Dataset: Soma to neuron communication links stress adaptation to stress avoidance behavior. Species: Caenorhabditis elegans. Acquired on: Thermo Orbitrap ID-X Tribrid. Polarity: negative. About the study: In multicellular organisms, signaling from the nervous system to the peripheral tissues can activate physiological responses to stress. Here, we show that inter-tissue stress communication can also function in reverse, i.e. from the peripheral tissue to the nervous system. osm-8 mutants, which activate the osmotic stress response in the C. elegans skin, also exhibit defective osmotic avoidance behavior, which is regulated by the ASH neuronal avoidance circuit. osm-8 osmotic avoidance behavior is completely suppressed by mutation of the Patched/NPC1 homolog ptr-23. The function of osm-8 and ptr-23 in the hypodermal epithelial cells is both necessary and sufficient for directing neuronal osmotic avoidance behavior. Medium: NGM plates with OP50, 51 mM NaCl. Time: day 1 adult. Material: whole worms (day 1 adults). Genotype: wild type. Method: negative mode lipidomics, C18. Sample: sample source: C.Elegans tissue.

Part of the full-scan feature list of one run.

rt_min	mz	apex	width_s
8.48	762.5283	3.4e5	12
8.51	313.0783	1.6e5	11
8.51	874.5592	1.5e5	12
8.51	888.6206	1.0e5	6
8.51	738.5070	8.9e4	12
8.51	792.5178	7.2e4	9
8.51	455.3375	6.6e4	138
8.53	758.5331	1.8e5	9
8.53	337.3111	1.3e5	11
8.53	655.5266	5.6e4	8
8.56	795.5168	9.0e4	9
8.56	413.2906	8.5e4	282
8.56	499.2546	5.7e4	184
8.59	786.5073	1.4e5	8
8.59	770.4970	1.1e5	8
8.59	884.5357	9.0e4	6
8.59	883.5307	8.8e4	11
8.59	758.4976	7.5e4	9
8.64	796.5126	2.1e5	9
8.64	672.4601	2.0e5	11
8.64	777.5261	7.8e4	8
8.64	716.4865	7.4e4	9
8.64	385.1501	6.9e4	266
8.64	258.1062	5.5e4	90
8.66	684.4600	1.8e5	8
8.66	778.5020	1.1e5	9
8.66	314.0098	5.5e4	14
8.69	839.4401	1.9e5	11
8.69	721.4804	1.6e5	9
8.69	517.3015	1.1e5	87
8.69	367.3578	8.6e4	53
8.69	671.4656	7.9e4	6
8.69	557.3693	5.4e4	8
8.71	841.5686	1.3e5	21
8.71	920.5623	9.5e4	11
8.74	485.3117	6.1e4	224
8.76	946.5775	6.9e4	8
8.79	577.2328	2.8e5	12
8.79	340.2935	7.6e4	298
8.81	719.4862	2.4e5	8
